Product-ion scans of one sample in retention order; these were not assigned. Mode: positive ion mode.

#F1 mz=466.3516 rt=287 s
291.8788; 3 / 325.2742; 30 / 363.2864; 28 /
379.2815; 100 / 466.3496; 38

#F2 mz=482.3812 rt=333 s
379.3180; 31 / 395.3128; 100 / 482.3810; 35

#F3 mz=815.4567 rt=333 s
137.1255; 4 / 188.0683; 10 / 236.0350; 5 /
311.1354; 12 / 397.1712; 13 / 462.2242; 5 /
478.1403; 5 / 515.2763; 6 / 555.3033; 5 /
557.8290; 5 / 651.8147; 5 / 657.3358; 8 /
757.3973; 5 / 815.4574; 100

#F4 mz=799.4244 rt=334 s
210.8966; 5 / 311.1373; 10 / 383.1595; 10 /
643.3088; 6 / 754.9009; 5 / 799.4231; 100

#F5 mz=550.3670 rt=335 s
184.0727; 6 / 379.3185; 34 / 395.3135; 100 /
426.8757; 6 / 482.3819; 78

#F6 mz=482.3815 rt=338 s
379.3181; 31 / 395.3128; 100 / 482.3812; 39

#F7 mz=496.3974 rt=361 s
393.3332; 27 / 409.3285; 100 / 496.3976; 29

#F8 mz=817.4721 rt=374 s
126.0663; 4 / 188.0679; 9 / 226.1056; 18 /
289.3023; 5 / 325.1527; 6 / 373.1734; 40 /
409.2034; 4 / 411.6917; 5 / 467.2902; 13 /
572.9493; 5 / 817.4739; 100

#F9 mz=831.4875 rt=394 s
128.0126; 4 / 188.0676; 10 / 240.1199; 24 /
325.1531; 10 / 366.7920; 5 / 387.1903; 27 /
394.8141; 4 / 467.2897; 11 / 472.8722; 4 /
831.4879; 100

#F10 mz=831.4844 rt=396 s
151.9323; 4 / 188.0674; 6 / 218.1835; 4 /
240.1208; 23 / 294.0436; 6 / 325.1536; 9 /
356.3277; 4 / 387.1885; 33 / 438.1854; 5 /
467.2903; 13 / 597.1224; 5 / 606.4586; 5 /
617.4995; 5 / 831.4866; 100

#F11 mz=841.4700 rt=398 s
89.0484; 5 / 120.0810; 21 / 122.8514; 6 /
139.9042; 6 / 358.8613; 7 / 397.1157; 10 /
397.1734; 16 / 657.3239; 15 / 797.1110; 8 /
841.4716; 100

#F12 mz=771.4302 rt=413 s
188.0685; 5 / 222.1098; 5 / 311.1372; 10 /
369.1816; 3 / 397.1733; 14 / 425.2399; 3 /
453.2349; 4 / 510.2554; 6 / 511.2776; 5 /
657.3257; 8 / 667.3826; 2 / 713.3857; 3 /
743.4298; 2 / 771.4296; 100

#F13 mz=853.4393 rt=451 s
117.1554; 7 / 134.0190; 19 / 210.0508; 10 /
220.0344; 100 / 232.1294; 22 / 333.1201; 11 /
343.4090; 7 / 377.1452; 27 / 475.2569; 28 /
564.3009; 24 / 610.3834; 14 / 628.1763; 7 /
665.2906; 9 / 785.4438; 66

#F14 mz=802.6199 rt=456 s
140.0681; 95 / 163.1074; 5 / 377.3068; 9 /
377.8109; 6 / 417.2970; 38 / 508.2108; 6 /
625.3150; 6 / 681.5432; 100 / 685.5369; 8 /
715.5450; 22 / 740.6240; 9 / 802.6184; 45

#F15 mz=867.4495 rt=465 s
148.0346; 28 / 210.0501; 13 / 220.0345; 100 /
232.1283; 26 / 311.1359; 11 / 333.1197; 10 /
391.1599; 33 / 397.1723; 10 / 475.2553; 26 /
578.3156; 18 / 624.3974; 14 / 679.3098; 10 /
763.4032; 9 / 799.4609; 66

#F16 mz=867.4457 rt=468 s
148.0343; 33 / 188.0682; 7 / 210.0504; 6 /
220.0345; 100 / 232.1280; 23 / 276.2175; 6 /
333.1172; 12 / 391.1588; 23 / 409.1699; 7 /
475.2538; 30 / 578.3170; 18 / 624.3969; 20 /
679.3060; 14 / 799.4608; 66

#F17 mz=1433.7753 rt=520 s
188.0681; 8 / 311.1371; 7 / 369.1780; 3 /
397.1722; 13 / 398.1748; 4 / 481.3043; 4 /
510.2597; 7 / 567.3380; 3 / 568.3413; 4 /
622.3853; 4 / 657.3211; 7 / 658.3312; 5 /
827.4916; 77 / 828.4958; 100

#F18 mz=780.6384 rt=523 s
95.0854; 4 / 100.0755; 6 / 118.0862; 28 /
177.8948; 5 / 184.0732; 11 / 216.1231; 5 /
252.1442; 96 / 436.3815; 5 / 454.3848; 7 /
498.3794; 34 / 512.2514; 5 / 516.3883; 49 /
646.2296; 6 / 780.6346; 100

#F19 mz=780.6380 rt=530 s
100.0755; 6 / 118.0863; 29 / 184.0737; 10 /
195.9131; 6 / 252.1442; 85 / 454.3902; 7 /
498.3764; 41 / 516.3859; 60 / 611.9484; 6 /
762.5861; 14 / 780.6323; 100

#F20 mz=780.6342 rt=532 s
84.0635; 5 / 118.0862; 25 / 165.0027; 5 /
184.0727; 10 / 252.1439; 67 / 454.3906; 9 /
498.3767; 30 / 516.3889; 51 / 708.4892; 6 /
762.5834; 19 / 780.6311; 100

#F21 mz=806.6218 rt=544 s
83.0856; 4 / 95.0857; 4 / 100.1119; 8 /
144.1018; 12 / 184.0737; 10 / 236.1492; 40 /
289.2177; 6 / 313.2738; 10 / 482.3793; 6 /
500.3929; 11 / 506.3493; 5 / 524.3566; 17 /
788.6021; 100 / 806.6130; 34

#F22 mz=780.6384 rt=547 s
118.0860; 25 / 236.1497; 10 / 252.1441; 83 /
300.3400; 5 / 383.9816; 5 / 436.3773; 7 /
454.3873; 9 / 474.3789; 8 / 498.3778; 38 /
516.3896; 46 / 546.9769; 7 / 591.0356; 5 /
762.5917; 10 / 780.6348; 100

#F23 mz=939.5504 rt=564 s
156.1354; 5 / 497.1823; 14 / 524.1647; 8 /
556.1953; 76 / 569.2017; 13 / 597.1979; 9 /
629.2254; 100 / 661.2500; 19

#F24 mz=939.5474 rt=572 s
496.1736; 2 / 497.1814; 16 / 524.1654; 2 /
556.1950; 100 / 569.2036; 6 / 629.2244; 69 /
661.2521; 3

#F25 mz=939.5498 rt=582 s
145.9802; 3 / 252.9371; 3 / 403.9359; 3 /
497.1830; 12 / 524.1704; 3 / 536.1737; 4 /
538.7518; 3 / 556.1949; 100 / 569.2107; 5 /
585.2424; 5 / 629.2253; 63 / 650.0739; 3 /
661.2567; 7 / 885.1364; 4

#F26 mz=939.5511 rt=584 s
380.0979; 5 / 497.1832; 16 / 530.2564; 6 /
556.1948; 100 / 569.2035; 11 / 585.2479; 7 /
629.2285; 75 / 661.2469; 6 / 733.8752; 5 /
907.5234; 8

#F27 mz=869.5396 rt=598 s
145.9893; 4 / 148.1608; 4 / 158.9891; 4 /
188.0680; 6 / 311.1367; 8 / 383.1578; 21 /
399.7365; 4 / 496.2418; 9 / 561.2307; 4 /
643.3109; 11 / 801.5535; 13 / 869.5392; 100

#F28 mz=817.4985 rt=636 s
276.0122; 4 / 363.9905; 4 / 495.2943; 32 /
539.2647; 17 / 596.1231; 5 / 683.2551; 5 /
749.5173; 100

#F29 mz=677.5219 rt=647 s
86.9302; 3 / 87.0248; 3 / 123.8836; 3 /
128.0319; 5 / 348.2527; 6 / 417.2752; 4 /
435.2830; 10 / 464.2910; 4 / 590.4763; 13 /
606.3223; 4 / 659.5004; 5 / 677.5159; 100

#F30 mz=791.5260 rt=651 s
81.0702; 4 / 135.1159; 4 / 183.1983; 4 /
248.7717; 4 / 299.7139; 4 / 303.2790; 4 /
389.2408; 5 / 509.2707; 15 / 517.9040; 5 /
537.3016; 13 / 615.4953; 5 / 760.2064; 5 /
791.5262; 100

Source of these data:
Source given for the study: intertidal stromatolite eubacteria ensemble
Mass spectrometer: Q Exactive
Preparation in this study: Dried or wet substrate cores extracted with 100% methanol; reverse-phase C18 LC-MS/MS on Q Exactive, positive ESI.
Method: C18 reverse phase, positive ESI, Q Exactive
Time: day 2
Core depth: bottom
Setting: Middle of pool
Material: stromatolite substrate core
Extract: methanol (100%)
Title: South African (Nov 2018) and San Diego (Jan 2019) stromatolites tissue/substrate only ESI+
